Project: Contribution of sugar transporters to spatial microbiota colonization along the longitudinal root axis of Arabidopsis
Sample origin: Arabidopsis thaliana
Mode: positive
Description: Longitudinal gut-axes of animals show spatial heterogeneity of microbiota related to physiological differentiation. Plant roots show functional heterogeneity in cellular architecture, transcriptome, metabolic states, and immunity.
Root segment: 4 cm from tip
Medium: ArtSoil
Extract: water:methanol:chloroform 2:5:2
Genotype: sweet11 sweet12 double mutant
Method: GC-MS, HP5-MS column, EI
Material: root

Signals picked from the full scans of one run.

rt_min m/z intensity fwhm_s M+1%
16.08 263.0 1.2e3 6 -
16.08 307.1 5.8e3 5 -
16.08 91.0 3.4e3 10 -
16.08 278.0 1.1e3 5 -
16.09 229.0 2.8e3 5 -
16.09 273.0 1.8e3 6 -
16.09 250.0 1.1e3 4 -
16.09 117.0 6.8e3 8 -
16.09 219.1 6.1e3 7 -
16.09 106.0 2.1e3 20 -
16.09 351.1 1.9e3 4 -
16.09 324.1 1.7e3 5 -
16.09 145.0 1.5e3 5 -
16.09 255.0 1.1e3 4 -
16.09 249.0 3.0e3 5 -
16.09 332.1 2.2e3 3 -
16.09 345.1 1.6e3 4 33
16.09 334.0 1.2e3 6 -
16.10 206.1 4.8e3 4 -
16.10 331.1 4.6e3 4 -
16.10 306.1 2.7e3 5 -
16.10 119.0 2.6e3 6 -
16.10 161.0 1.2e3 3 -
16.10 221.0 3.7e3 3 -
16.10 157.0 3.1e3 6 -
16.10 143.0 3.0e3 6 -
16.10 291.1 2.0e3 4 -
16.10 176.9 1.1e3 4 -
16.10 287.0 1.0e3 5 -
16.10 271.1 7.4e3 2 32
16.10 305.1 4.5e3 5 -
16.10 231.1 3.0e3 3 -
16.10 163.0 2.0e3 3 -
16.10 230.0 1.6e3 4 -
16.10 333.1 1.5e3 3 -
16.11 169.0 7.8e3 2 21
16.11 243.1 7.0e3 2 29
16.11 220.0 3.2e3 3 -
16.11 245.0 2.6e3 2 -
16.11 203.1 2.2e3 3 -
16.11 155.0 1.4e3 3 -
16.11 259.0 1.3e3 5 -
16.11 247.0 1.3e3 3 -
16.11 113.0 1.2e3 6 -
16.11 232.0 1.1e3 3 -
16.11 317.0 1.0e3 5 -
16.11 81.0 1.3e3 14 -
16.16 327.1 1.2e3 3 -
16.23 135.0 1.6e3 4 -
16.23 104.0 1.5e3 3 -
16.23 442.1 1.4e3 2 -
16.24 291.1 6.9e3 2 -
16.24 434.2 4.7e3 2 42
16.24 144.9 1.4e3 3 -
16.24 321.1 5.0e3 2 26
16.24 441.2 2.8e3 2 -
16.24 292.1 2.6e3 2 -
16.24 243.1 2.6e3 2 -
16.24 456.2 2.3e3 2 39
16.24 230.1 2.0e3 3 -
16.24 304.1 1.5e3 2 -
16.24 215.0 1.4e3 2 -
16.24 175.0 1.3e3 3 -
16.24 271.0 1.1e3 2 -
16.24 205.1 6.8e3 3 -
16.24 393.2 6.2e3 2 35
16.24 293.1 4.8e3 2 28
16.24 189.0 3.3e3 3 -
16.24 143.0 3.3e3 2 -
16.24 190.0 3.1e3 2 -
16.24 206.1 2.9e3 3 -
16.24 343.1 2.6e3 3 -
16.24 177.0 2.2e3 3 -
16.24 231.0 2.1e3 2 -
16.24 419.2 2.0e3 2 -
16.24 161.0 1.9e3 2 -
16.24 203.1 1.8e3 3 -
16.24 157.0 1.6e3 3 -
16.24 112.9 1.3e3 3 -
16.24 317.1 1.3e3 3 -
16.24 345.1 1.2e3 2 36
16.24 344.0 1.2e3 2 -
16.24 420.1 1.1e3 1 44
16.25 507.3 4.1e3 2 -
16.25 508.2 2.4e3 2 -
16.25 509.2 1.7e3 2 26
16.25 417.1 1.6e3 2 43
16.25 406.1 1.2e3 2 -
16.25 208.0 2.1e3 4 -
16.26 324.9 1.1e3 3 -
16.26 341.0 3.7e3 2 33
16.26 429.1 3.4e3 2 41
16.26 415.0 2.8e3 2 37
16.26 503.1 2.4e3 2 50
16.26 295.0 2.2e3 3 -
16.26 400.9 2.0e3 2 31
16.26 326.9 1.7e3 3 -
16.26 431.0 1.2e3 2 -
16.27 358.1 5.6e3 2 33
16.27 232.1 8.3e3 2 -
16.27 233.1 3.3e3 2 -
16.27 110.0 1.0e3 2 -
16.36 327.2 3.2e3 2 28
16.36 145.0 1.2e3 3 -
16.41 361.1 2.6e3 1 40
16.41 169.0 1.0e3 2 -
16.43 206.0 1.1e3 3 -
16.43 319.1 7.1e3 2 29
16.43 157.0 1.1e3 4 -
16.44 205.0 3.8e3 2 -
16.44 97.0 2.2e3 3 -
16.44 327.3 8.1e3 2 30
16.44 217.1 3.5e3 4 -
16.44 83.1 1.3e3 2 -
16.44 111.0 1.0e3 2 -
16.48 290.1 2.0e3 2 -
16.48 305.1 1.0e3 5 -
16.49 218.0 1.1e3 8 -
16.50 316.1 2.5e3 2 -
16.50 317.1 1.1e3 2 -
16.59 247.1 1.2e3 2 -
16.59 139.0 2.6e3 2 -
16.59 97.0 2.5e3 3 -
16.59 83.0 1.6e3 3 -
16.59 142.9 1.2e3 2 -
16.59 157.1 6.0e3 2 17
16.59 155.0 2.3e3 2 -
16.59 229.1 1.3e3 3 -
16.59 125.0 1.1e3 2 -
16.60 111.0 1.8e3 2 -
16.63 205.0 2.2e3 4 -
16.64 319.1 2.7e3 4 32
16.68 221.0 4.5e3 2 27
16.68 295.0 2.3e3 2 32
16.68 369.0 1.6e3 2 38
16.69 155.1 3.2e3 3 -
16.69 201.1 1.2e3 3 -
16.69 83.0 2.2e3 4 -
16.69 125.0 1.2e3 3 -
16.69 139.1 3.9e3 2 14
16.69 97.0 3.6e3 3 -
16.69 111.0 2.7e3 2 -
16.69 143.0 1.5e3 3 -
16.70 157.1 7.9e3 3 12
16.70 215.1 1.7e3 2 -
16.70 108.0 1.3e3 3 -
16.70 231.1 1.4e3 3 -
16.70 113.0 1.2e3 4 -
16.70 229.1 2.3e3 3 -
16.70 247.1 1.2e3 3 27
16.71 184.0 1.0e3 3 -
16.73 218.0 1.9e3 4 -
16.78 221.0 2.5e3 3 26
16.86 97.0 3.1e3 7 -
16.86 263.1 1.0e3 1 -
16.86 157.1 5.8e3 2 15
16.86 96.0 3.7e3 7 -
16.86 83.0 2.9e3 6 -
16.86 139.1 2.5e3 2 -
16.86 155.0 2.4e3 2 -
16.86 68.1 2.4e3 2 -
16.86 229.1 2.3e3 2 28
16.86 136.0 1.7e3 2 -
16.86 231.0 1.2e3 2 -
16.86 179.0 1.1e3 2 -
16.86 337.2 7.1e3 1 31
16.86 81.1 5.3e3 2 -
16.86 150.0 3.4e3 2 -
16.86 262.2 3.3e3 2 -
16.86 82.0 2.9e3 2 -
16.86 109.0 2.9e3 2 -
16.86 178.1 2.2e3 1 -
16.86 111.0 1.9e3 2 -
16.86 122.0 1.7e3 1 -
16.86 220.1 1.5e3 2 -
16.86 124.0 1.4e3 1 -
16.86 164.1 1.2e3 2 -
16.86 201.1 1.1e3 2 -
16.86 138.0 1.0e3 2 -
16.87 110.0 2.6e3 2 -
16.87 123.0 1.5e3 2 -
16.87 173.0 1.4e3 2 -
16.87 187.0 1.2e3 2 -
16.87 137.0 1.1e3 6 -
16.89 98.0 2.5e3 2 -
16.89 185.0 1.4e3 6 -
16.89 117.0 8.2e3 6 -
16.89 339.2 6.4e3 2 36
16.89 264.2 1.5e3 2 -
16.90 84.0 1.8e3 7 -
16.90 222.1 1.6e3 2 -
16.90 180.1 1.1e3 2 -
16.91 160.0 2.0e3 2 -
16.91 262.1 1.6e3 2 -
16.91 402.2 1.1e3 1 32
16.91 67.0 4.9e3 3 -
16.91 337.2 1.6e3 2 -
16.91 173.1 1.5e3 2 -
16.92 95.1 5.9e3 3 -
16.92 80.0 4.1e3 2 -
